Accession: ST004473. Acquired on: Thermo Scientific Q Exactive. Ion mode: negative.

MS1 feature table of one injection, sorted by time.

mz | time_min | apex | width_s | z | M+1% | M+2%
270.003 | 16.79 | 2.8e5 | 40 | - | - | -
157.054 | 16.79 | 2.3e5 | 4 | - | - | -
155.066 | 16.79 | 9.3e4 | 5 | - | - | -
162.940 | 16.80 | 2.4e5 | 12 | - | - | -
103.040 | 16.80 | 2.3e5 | 127 | - | - | -
95.986 | 16.80 | 4.5e4 | 6 | - | - | -
106.041 | 16.81 | 3.1e5 | 12 | - | - | -
116.035 | 16.81 | 1.3e5 | 24 | - | - | -
161.944 | 16.81 | 5.5e4 | 11 | - | - | -
110.072 | 16.81 | 4.1e4 | 19 | - | - | -
96.939 | 16.83 | 2.0e5 | 10 | - | - | -
88.998 | 16.83 | 6.4e4 | 19 | - | - | -
330.880 | 16.84 | 1.5e5 | 12 | - | - | -
155.066 | 16.84 | 1.1e5 | 4 | - | - | -
154.940 | 16.84 | 5.3e4 | 13 | - | - | -
156.005 | 16.85 | 9.5e4 | 121 | - | - | -
216.994 | 16.85 | 7.6e4 | 11 | - | - | -
121.014 | 16.85 | 5.8e4 | 45 | - | - | -
292.828 | 16.85 | 5.1e4 | 7 | - | - | -
252.039 | 16.85 | 3.8e4 | 38 | - | - | -
160.949 | 16.86 | 3.5e5 | 11 | - | - | -
96.977 | 16.86 | 2.9e5 | 183 | - | - | -
116.960 | 16.86 | 2.7e5 | 11 | - | - | -
256.947 | 16.86 | 2.0e5 | 9 | - | - | -
96.960 | 16.86 | 2.0e5 | 18 | - | - | -
292.924 | 16.86 | 1.8e5 | 10 | - | - | -
232.902 | 16.86 | 1.7e5 | 16 | - | - | -
196.926 | 16.86 | 1.4e5 | 10 | - | - | -
230.913 | 16.86 | 1.3e5 | 8 | - | - | -
296.882 | 16.86 | 1.2e5 | 8 | - | - | -
271.999 | 16.86 | 1.0e5 | 35 | - | - | -
270.935 | 16.86 | 7.4e4 | 10 | - | - | -
134.926 | 16.86 | 6.4e4 | 8 | - | - | -
150.947 | 16.86 | 5.1e4 | 11 | - | - | -
336.818 | 16.86 | 4.3e4 | 7 | - | - | -
390.901 | 16.86 | 4.1e4 | 6 | - | - | -
192.018 | 16.86 | 3.9e4 | 10 | - | - | -
212.957 | 16.87 | 2.5e5 | 9 | - | - | -
238.859 | 16.87 | 1.1e5 | 8 | - | - | -
334.838 | 16.87 | 9.2e4 | 7 | - | - | -
296.901 | 16.87 | 6.8e4 | 8 | - | - | -
139.976 | 16.87 | 6.6e4 | 9 | - | - | -
298.862 | 16.87 | 4.5e4 | 7 | - | - | -
158.995 | 16.88 | 3.8e5 | 13 | - | - | -
252.893 | 16.88 | 2.5e5 | 8 | - | - | -
290.935 | 16.88 | 1.2e5 | 7 | - | - | -
256.966 | 16.88 | 9.6e4 | 11 | - | - | -
157.986 | 16.88 | 3.9e4 | 8 | - | - | -
139.995 | 16.89 | 4.0e4 | 11 | - | - | -
294.903 | 16.90 | 3.2e5 | 12 | - | - | -
116.978 | 16.90 | 8.5e4 | 11 | - | - | -
272.895 | 16.90 | 7.1e4 | 5 | - | - | -
122.025 | 16.90 | 4.9e4 | 10 | - | - | -
214.955 | 16.90 | 4.8e4 | 8 | - | - | -
276.854 | 16.91 | 1.4e5 | 5 | - | - | -
159.053 | 16.91 | 4.4e4 | 9 | - | - | -
358.800 | 16.91 | 3.9e4 | 3 | - | - | -
256.864 | 16.91 | 3.8e4 | 6 | - | - | -
76.970 | 16.92 | 3.8e5 | 10 | - | - | -
318.864 | 16.92 | 2.2e5 | 6 | - | - | -
143.970 | 16.92 | 9.6e4 | 11 | - | - | -
198.963 | 16.92 | 7.2e4 | 6 | - | - | -
304.870 | 16.92 | 6.8e4 | 5 | - | - | -
378.886 | 16.92 | 6.7e4 | 5 | - | - | -
132.946 | 16.92 | 6.6e4 | 10 | - | - | -
320.844 | 16.92 | 6.0e4 | 4 | - | - | -
320.862 | 16.92 | 4.9e4 | 5 | - | - | -
314.906 | 16.93 | 3.3e5 | 6 | - | - | -
260.880 | 16.93 | 2.8e5 | 6 | - | - | -
216.929 | 16.93 | 2.0e5 | 9 | - | - | -
280.927 | 16.93 | 1.9e5 | 7 | - | - | -
194.908 | 16.93 | 1.8e5 | 6 | - | - | -
280.908 | 16.93 | 1.6e5 | 6 | - | - | -
180.952 | 16.93 | 1.5e5 | 8 | - | - | -
222.885 | 16.93 | 1.1e5 | 6 | - | - | -
374.927 | 16.93 | 6.0e4 | 4 | - | - | -
255.971 | 16.93 | 6.0e4 | 7 | - | - | -
282.888 | 16.93 | 5.5e4 | 5 | - | - | -
254.875 | 16.93 | 4.9e4 | 4 | - | - | -
276.950 | 16.94 | 3.8e5 | 10 | - | - | -
240.973 | 16.94 | 2.2e5 | 10 | - | - | -
159.992 | 16.94 | 1.6e5 | 11 | - | - | -
274.961 | 16.94 | 1.4e5 | 8 | - | - | -
400.868 | 16.94 | 1.4e5 | 10 | - | - | -
358.857 | 16.94 | 1.0e5 | 4 | - | - | -
304.889 | 16.94 | 7.9e4 | 5 | - | - | -
342.826 | 16.94 | 7.4e4 | 5 | - | - | -
412.883 | 16.94 | 5.7e4 | 6 | - | - | -
378.904 | 16.94 | 4.5e4 | 4 | - | - | -
110.025 | 16.94 | 4.4e4 | 6 | - | - | -
214.940 | 16.95 | 2.0e5 | 6 | - | - | -
256.921 | 16.95 | 1.2e5 | 5 | - | - | -
366.844 | 16.95 | 8.3e4 | 4 | - | - | -
320.920 | 16.95 | 8.2e4 | 5 | - | - | -
240.890 | 16.95 | 7.6e4 | 5 | - | - | -
386.892 | 16.95 | 5.5e4 | 3 | - | - | -
118.952 | 16.95 | 5.4e4 | 7 | - | - | -
312.917 | 16.95 | 5.2e4 | 6 | - | - | -
154.940 | 16.95 | 5.0e4 | 7 | - | - | -
158.925 | 16.95 | 4.1e4 | 4 | - | - | -
115.007 | 16.95 | 4.0e4 | 4 | - | - | -
386.873 | 16.96 | 8.5e4 | 6 | - | - | -
279.933 | 16.96 | 8.2e4 | 6 | - | - | -
178.980 | 16.96 | 7.3e4 | 9 | - | - | -
296.959 | 16.96 | 5.9e4 | 7 | - | - | -
144.973 | 16.96 | 5.5e4 | 11 | - | - | -
402.923 | 16.96 | 5.2e4 | 3 | - | - | -
424.829 | 16.96 | 4.6e4 | 5 | - | - | -
166.082 | 16.96 | 4.2e4 | 11 | - | - | -
384.894 | 16.97 | 3.9e5 | 5 | - | - | -
336.971 | 16.97 | 3.7e5 | 8 | - | - | -
134.973 | 16.97 | 2.1e5 | 13 | - | - | -
342.883 | 16.97 | 2.1e5 | 6 | - | - | -
326.852 | 16.97 | 2.0e5 | 5 | - | - | -
334.896 | 16.97 | 1.9e5 | 11 | - | - | -
264.935 | 16.97 | 1.4e5 | 7 | - | - | -
362.912 | 16.97 | 1.2e5 | 6 | - | - | -
416.899 | 16.97 | 1.2e5 | 7 | - | - | -
396.909 | 16.97 | 1.2e5 | 6 | - | - | -
362.930 | 16.97 | 1.0e5 | 6 | - | - | -
408.855 | 16.97 | 1.0e5 | 5 | - | - | -
288.896 | 16.97 | 8.6e4 | 6 | - | - | -
95.010 | 16.97 | 8.6e4 | 5 | - | - | -
206.950 | 16.97 | 7.8e4 | 7 | - | - | -
322.893 | 16.97 | 7.5e4 | 7 | - | - | -
206.911 | 16.97 | 6.1e4 | 4 | - | - | -
283.023 | 16.97 | 5.4e4 | 5 | - | - | -
404.896 | 16.97 | 5.4e4 | 2 | - | - | -
238.901 | 16.97 | 5.3e4 | 5 | - | - | -
388.852 | 16.97 | 5.2e4 | 5 | - | - | -
149.047 | 16.97 | 4.8e4 | 6 | - | - | -
156.927 | 16.98 | 3.8e5 | 7 | - | - | -
400.925 | 16.98 | 3.4e5 | 6 | - | - | -
310.878 | 16.98 | 3.2e5 | 6 | - | - | -
222.943 | 16.98 | 1.9e5 | 6 | - | - | -
370.899 | 16.98 | 1.4e5 | 6 | - | - | -
358.953 | 16.98 | 1.0e5 | 7 | - | - | -
272.922 | 16.98 | 1.0e5 | 6 | - | - | -
304.946 | 16.98 | 9.8e4 | 9 | - | - | -
82.030 | 16.98 | 8.6e4 | 42 | - | - | -
80.012 | 16.98 | 7.2e4 | 6 | - | - | -
91.030 | 16.98 | 5.7e4 | 5 | - | - | -
180.041 | 16.98 | 4.8e4 | 59 | - | - | -
239.112 | 16.98 | 3.7e4 | 4 | - | - | -
144.975 | 16.99 | 3.4e5 | 5 | - | - | -
109.041 | 16.99 | 1.3e5 | 4 | - | - | -
198.981 | 16.99 | 1.0e5 | 9 | - | - | -
177.983 | 16.99 | 1.0e5 | 13 | - | - | -
248.940 | 16.99 | 8.8e4 | 6 | - | - | -
416.842 | 16.99 | 8.7e4 | 5 | - | - | -
506.889 | 16.99 | 7.6e4 | 6 | - | - | -
260.937 | 16.99 | 6.9e4 | 5 | - | - | -
182.989 | 16.99 | 6.4e4 | 9 | - | - | -
94.030 | 16.99 | 6.3e4 | 65 | - | - | -
338.969 | 16.99 | 6.1e4 | 5 | - | - | -
498.845 | 16.99 | 5.3e4 | 4 | - | - | -
418.974 | 17.00 | 2.6e5 | 11 | - | - | -
466.897 | 17.00 | 2.3e5 | 6 | - | - | -
240.947 | 17.00 | 2.1e5 | 11 | - | - | -
482.928 | 17.00 | 2.0e5 | 6 | - | - | -
490.915 | 17.00 | 1.9e5 | 10 | - | - | -
320.914 | 17.00 | 1.8e5 | 8 | - | - | -
158.939 | 17.00 | 1.7e5 | 3 | - | - | -
268.924 | 17.00 | 1.7e5 | 7 | - | - | -
350.870 | 17.00 | 1.2e5 | 8 | - | - | -
424.886 | 17.00 | 1.2e5 | 6 | - | - | -
288.915 | 17.00 | 1.0e5 | 6 | - | - | -
444.915 | 17.00 | 9.9e4 | 6 | - | - | -
254.961 | 17.00 | 8.9e4 | 10 | - | - | -
608.922 | 17.00 | 8.6e4 | 3 | - | - | -
221.948 | 17.00 | 8.5e4 | 5 | - | - | -
478.912 | 17.00 | 8.4e4 | 5 | - | - | -
378.962 | 17.00 | 8.1e4 | 5 | - | - | -
468.876 | 17.00 | 7.7e4 | 5 | - | - | -
572.861 | 17.00 | 6.6e4 | 2 | - | - | -
300.930 | 17.00 | 5.3e4 | 8 | - | - | -
322.977 | 17.00 | 4.3e4 | 5 | - | - | -
380.935 | 17.00 | 3.5e5 | 11 | - | - | -
458.967 | 17.00 | 3.5e5 | 7 | - | - | -
524.938 | 17.00 | 3.3e5 | 12 | - | - | -
408.912 | 17.00 | 3.2e5 | 5 | - | - | -
280.985 | 17.00 | 1.9e5 | 12 | - | - | -
548.900 | 17.00 | 1.8e5 | 7 | - | - | -
392.881 | 17.00 | 1.8e5 | 7 | - | - | -
346.938 | 17.00 | 1.8e5 | 7 | - | - | -
362.988 | 17.00 | 1.8e5 | 13 | - | - | -
194.906 | 17.00 | 1.7e5 | 3 | - | - | -
198.966 | 17.00 | 1.6e5 | 10 | - | - | -
474.884 | 17.00 | 1.6e5 | 7 | - | - | -
630.903 | 17.00 | 1.3e5 | 5 | - | - | -
540.970 | 17.00 | 1.2e5 | 5 | - | - | -
452.902 | 17.00 | 1.0e5 | 6 | - | - | -
164.978 | 17.00 | 9.7e4 | 7 | - | - | -
179.976 | 17.00 | 9.1e4 | 8 | - | - | -
296.943 | 17.00 | 8.8e4 | 7 | - | - | -
176.044 | 17.00 | 8.3e4 | 12 | - | - | -
427.957 | 17.00 | 8.2e4 | 6 | - | - | -
224.978 | 17.00 | 7.7e4 | 4 | - | - | -
526.918 | 17.00 | 7.6e4 | 5 | - | - | -
490.858 | 17.00 | 7.5e4 | 6 | - | - | -
432.873 | 17.00 | 7.4e4 | 7 | - | - | -
482.871 | 17.00 | 7.4e4 | 10 | - | - | -
190.955 | 17.00 | 7.1e4 | 7 | - | - | -
356.964 | 17.00 | 7.1e4 | 6 | - | - | -
244.963 | 17.01 | 3.8e5 | 10 | - | - | -
376.907 | 17.01 | 3.8e5 | 10 | - | - | -
223.128 | 17.01 | 2.8e5 | 5 | - | - | -
98.975 | 17.01 | 2.6e5 | 5 | - | - | -
462.938 | 17.01 | 2.2e5 | 10 | - | - | -
99.038 | 17.01 | 2.1e5 | 6 | - | - | -
142.075 | 17.01 | 1.6e5 | 5 | - | - | -
181.088 | 17.01 | 1.5e5 | 5 | - | - | -
248.961 | 17.01 | 1.4e5 | 9 | - | - | -
564.931 | 17.01 | 1.4e5 | 6 | - | - | -
306.919 | 17.01 | 1.0e5 | 6 | - | - | -
261.979 | 17.01 | 7.8e4 | 7 | - | - | -
386.949 | 17.01 | 7.2e4 | 5 | - | - | -
140.982 | 17.01 | 6.5e4 | 5 | - | - | -
654.864 | 17.01 | 6.4e4 | 3 | - | - | -
444.934 | 17.01 | 6.4e4 | 5 | - | - | -
346.974 | 17.01 | 6.1e4 | 5 | - | - | -
131.083 | 17.02 | 3.8e5 | 12 | - | - | -
222.915 | 17.02 | 3.8e5 | 4 | - | - | -
458.910 | 17.02 | 2.4e5 | 9 | - | - | -
180.932 | 17.02 | 2.3e5 | 5 | - | - | -
354.925 | 17.02 | 1.3e5 | 7 | - | - | -
322.995 | 17.03 | 2.7e5 | 18 | - | - | -
556.887 | 17.03 | 2.0e5 | 6 | - | - | -
435.952 | 17.03 | 1.5e5 | 13 | - | - | -
329.980 | 17.03 | 1.5e5 | 6 | - | - | -
101.981 | 17.04 | 3.2e5 | 5 | - | - | -
140.992 | 17.04 | 2.5e5 | 2 | - | - | -
428.941 | 17.04 | 1.0e5 | 10 | - | - | -
93.046 | 17.04 | 1.0e5 | 8 | - | - | -
646.935 | 17.04 | 8.7e4 | 4 | - | - | -
272.958 | 17.04 | 8.6e4 | 4 | - | - | -
304.940 | 17.05 | 3.5e5 | 11 | - | - | -
232.979 | 17.05 | 2.4e5 | 7 | - | - | -
330.964 | 17.05 | 2.0e5 | 10 | - | - | -
510.944 | 17.05 | 2.0e5 | 10 | - | - | -
279.990 | 17.05 | 1.9e5 | 8 | - | - | -
572.918 | 17.05 | 1.7e5 | 9 | - | - | -
84.991 | 17.05 | 1.4e5 | 16 | - | - | -
127.047 | 17.05 | 9.1e4 | 15 | - | - | -
196.994 | 17.06 | 4.1e5 | 5 | - | - | -
674.951 | 17.06 | 2.9e5 | 13 | - | - | -
500.978 | 17.06 | 1.7e5 | 8 | - | - | -
428.960 | 17.06 | 1.6e5 | 11 | - | - | -
638.890 | 17.06 | 1.6e5 | 6 | - | - | -
247.105 | 17.06 | 1.5e5 | 16 | - | - | -
212.091 | 17.06 | 1.4e5 | 6 | - | - | -
544.941 | 17.06 | 1.4e5 | 7 | - | - | -
232.925 | 17.06 | 1.3e5 | 3 | - | - | -
564.874 | 17.06 | 1.3e5 | 2 | - | - | -
385.954 | 17.06 | 1.2e5 | 6 | - | - | -
140.009 | 17.06 | 1.1e5 | 5 | - | - | -
388.922 | 17.06 | 9.9e4 | 6 | - | - | -
344.932 | 17.06 | 8.6e4 | 4 | - | - | -
436.965 | 17.06 | 8.2e4 | 3 | - | - | -
271.946 | 17.06 | 7.8e4 | 6 | - | - | -
138.971 | 17.06 | 6.5e4 | 7 | - | - | -
106.041 | 17.07 | 3.9e5 | 3 | - | - | -
427.965 | 17.07 | 2.0e5 | 11 | - | - | -
436.928 | 17.07 | 1.9e5 | 10 | - | - | -
280.969 | 17.07 | 1.5e5 | 8 | - | - | -
101.011 | 17.07 | 1.4e5 | 9 | - | - | -
402.917 | 17.07 | 1.3e5 | 8 | - | - | -
592.947 | 17.08 | 2.1e5 | 8 | - | - | -
575.988 | 17.08 | 1.6e5 | 5 | - | - | -
720.894 | 17.08 | 1.5e5 | 7 | - | - | -
491.953 | 17.08 | 1.3e5 | 10 | - | - | -
498.902 | 17.08 | 1.2e5 | 8 | - | - | -
616.908 | 17.08 | 8.5e4 | 6 | - | - | -
540.913 | 17.09 | 3.1e5 | 10 | - | - | -
412.967 | 17.09 | 2.8e5 | 12 | - | - | -
232.965 | 17.09 | 2.5e5 | 12 | - | - | -
264.008 | 17.09 | 1.6e5 | 11 | - | - | -
155.033 | 17.09 | 1.4e5 | 7 | - | - | -
369.973 | 17.09 | 9.5e4 | 6 | - | - | -
533.986 | 17.10 | 3.3e5 | 7 | - | - | -
615.991 | 17.10 | 2.4e5 | 5 | - | - | -
565.941 | 17.10 | 1.9e5 | 8 | - | - | -
600.934 | 17.10 | 1.8e5 | 8 | - | - | -
654.922 | 17.10 | 1.7e5 | 10 | - | - | -
470.925 | 17.10 | 1.3e5 | 6 | - | - | -
712.906 | 17.10 | 1.1e5 | 7 | - | - | -
370.981 | 17.10 | 1.0e5 | 6 | - | - | -
426.935 | 17.10 | 1.0e5 | 6 | - | - | -
166.994 | 17.11 | 3.7e5 | 29 | - | - | -
778.936 | 17.11 | 2.3e5 | 12 | - | - | -
518.931 | 17.11 | 1.6e5 | 7 | - | - | -
736.924 | 17.11 | 1.0e5 | 6 | - | - | -
650.989 | 17.12 | 1.7e5 | 6 | - | - | -
246.857 | 17.12 | 1.7e5 | 13 | - | - | -
138.988 | 17.12 | 1.5e5 | 10 | - | - | -
141.194 | 17.12 | 1.3e5 | 3 | - | - | -
328.794 | 17.12 | 1.2e5 | 12 | - | - | -
436.964 | 17.12 | 1.1e5 | 4 | - | - | -
126.956 | 17.12 | 1.0e5 | 28 | - | - | -
517.452 | 17.12 | 1.0e5 | 10 | - | - | -
696.932 | 17.13 | 4.2e5 | 10 | - | - | -
322.001 | 17.13 | 2.9e5 | 21 | - | - | -
606.999 | 17.13 | 2.0e5 | 17 | - | - | -
568.010 | 17.13 | 1.4e5 | 6 | - | - | -
141.052 | 17.13 | 1.2e5 | 19 | - | - | -
121.031 | 17.13 | 1.1e5 | 60 | - | - | -
411.983 | 17.14 | 3.0e5 | 16 | - | - | -
180.041 | 17.14 | 2.1e5 | 16 | - | - | -
662.909 | 17.14 | 1.8e5 | 7 | - | - | -
487.931 | 17.14 | 1.6e5 | 9 | - | - | -
578.952 | 17.14 | 1.5e5 | 6 | - | - | -
365.964 | 17.14 | 1.2e5 | 7 | - | - | -
900.930 | 17.14 | 1.1e5 | 4 | - | - | -
508.938 | 17.14 | 1.0e5 | 9 | - | - | -
606.942 | 17.15 | 4.1e5 | 15 | - | - | -
142.074 | 17.15 | 3.7e5 | 8 | - | - | -
610.936 | 17.15 | 3.5e5 | 6 | - | - | -
361.993 | 17.15 | 3.2e5 | 15 | - | - | -
99.038 | 17.15 | 3.0e5 | 10 | - | - | -
568.986 | 17.15 | 2.8e5 | 16 | - | - | -
442.964 | 17.15 | 2.6e5 | 7 | - | - | -
428.014 | 17.15 | 2.4e5 | 29 | - | - | -
513.488 | 17.15 | 2.4e5 | 4 | - | - | -
422.969 | 17.15 | 1.9e5 | 4 | - | - | -
860.938 | 17.15 | 1.8e5 | 13 | - | - | -
245.997 | 17.15 | 1.7e5 | 6 | - | - | -
484.468 | 17.15 | 1.6e5 | 4 | - | - | -
82.003 | 17.15 | 1.4e5 | 11 | - | - | -
329.175 | 17.15 | 1.4e5 | 4 | - | - | -
728.880 | 17.15 | 1.3e5 | 7 | - | - | -
696.961 | 17.15 | 1.3e5 | 4 | - | - | -
136.991 | 17.15 | 1.2e5 | 69 | - | - | -
150.002 | 17.15 | 5.6e4 | 3 | - | - | -
396.972 | 17.15 | 3.0e5 | 21 | - | - | -
314.969 | 17.15 | 2.9e5 | 10 | - | - | -
517.955 | 17.15 | 2.9e5 | 11 | - | - | -
213.086 | 17.15 | 1.5e5 | 12 | - | - | -
221.031 | 17.15 | 1.5e5 | 4 | - | - | -
624.484 | 17.15 | 1.4e5 | 4 | - | - | -
589.931 | 17.15 | 1.4e5 | 5 | - | - | -
236.065 | 17.16 | 2.3e5 | 12 | - | - | -
647.944 | 17.16 | 2.3e5 | 10 | - | - | -
741.928 | 17.16 | 1.1e5 | 4 | - | - | -
577.950 | 17.17 | 3.5e5 | 21 | - | - | -
265.075 | 17.17 | 1.4e5 | 8 | - | - | -
756.954 | 17.18 | 1.5e5 | 12 | - | - | -
487.001 | 17.18 | 1.2e5 | 8 | - | - | -
369.980 | 17.19 | 3.4e5 | 17 | - | - | -
729.947 | 17.19 | 2.8e5 | 6 | - | - | -
573.956 | 17.19 | 2.6e5 | 15 | - | - | -
628.978 | 17.19 | 2.2e5 | 8 | - | - | -
794.967 | 17.19 | 2.0e5 | 13 | - | - | -
671.933 | 17.19 | 1.9e5 | 4 | - | - | -
682.938 | 17.19 | 1.9e5 | 5 | - | - | -
451.975 | 17.19 | 1.6e5 | 11 | - | - | -
603.973 | 17.19 | 1.3e5 | 2 | - | - | -
614.959 | 17.20 | 2.2e5 | 22 | - | - | -
197.049 | 17.20 | 2.1e5 | 15 | - | - | -
151.061 | 17.20 | 1.9e5 | 48 | - | - | -
799.970 | 17.20 | 1.4e5 | 6 | - | - | -
142.967 | 17.20 | 1.1e5 | 8 | - | - | -
582.981 | 17.21 | 3.6e5 | 8 | - | - | -
120.017 | 17.21 | 3.1e5 | 12 | - | - | -
493.985 | 17.21 | 2.3e5 | 15 | - | - | -
464.471 | 17.21 | 2.2e5 | 8 | - | - | -
248.985 | 17.21 | 2.2e5 | 15 | - | - | -
824.961 | 17.21 | 2.0e5 | 7 | - | - | -
180.038 | 17.21 | 1.8e5 | 8 | - | - | -
629.466 | 17.21 | 1.4e5 | 6 | - | - | -
447.968 | 17.21 | 1.3e5 | 3 | - | - | -
635.964 | 17.22 | 4.2e5 | 8 | - | - | -
561.975 | 17.22 | 3.8e5 | 5 | - | - | -
594.961 | 17.22 | 3.6e5 | 12 | - | - | -
536.948 | 17.22 | 3.2e5 | 11 | - | - | -
688.946 | 17.22 | 2.8e5 | 12 | - | - | -
673.975 | 17.22 | 2.5e5 | 13 | - | - | -
742.958 | 17.22 | 2.5e5 | 8 | - | - | -
340.990 | 17.22 | 2.3e5 | 12 | - | - | -
770.949 | 17.22 | 2.2e5 | 15 | - | - | -
568.010 | 17.22 | 2.2e5 | 12 | - | - | -
121.014 | 17.22 | 1.9e5 | 12 | - | - | -
492.007 | 17.22 | 1.6e5 | 4 | - | - | -
227.005 | 17.22 | 1.4e5 | 4 | - | - | -
670.467 | 17.22 | 1.4e5 | 4 | - | - | -
144.975 | 17.22 | 1.4e5 | 4 | - | - | -
650.989 | 17.22 | 1.3e5 | 5 | - | - | -
512.958 | 17.23 | 2.8e5 | 13 | - | - | -
942.940 | 17.23 | 2.0e5 | 5 | - | - | -
140.009 | 17.23 | 1.9e5 | 6 | - | - | -
137.028 | 17.23 | 1.5e5 | 5 | - | - | -
712.935 | 17.23 | 1.2e5 | 5 | - | - | -
676.965 | 17.24 | 3.5e5 | 21 | - | - | -
505.474 | 17.24 | 3.4e5 | 4 | - | - | -
389.006 | 17.24 | 2.7e5 | 4 | - | - | -
655.959 | 17.24 | 2.5e5 | 12 | - | - | -
495.947 | 17.24 | 2.2e5 | 10 | - | - | -
155.032 | 17.24 | 1.4e5 | 6 | - | - | -
203.033 | 17.24 | 1.3e5 | 16 | - | - | -
525.469 | 17.25 | 3.6e5 | 4 | - | - | -
475.951 | 17.25 | 3.6e5 | 15 | - | - | -
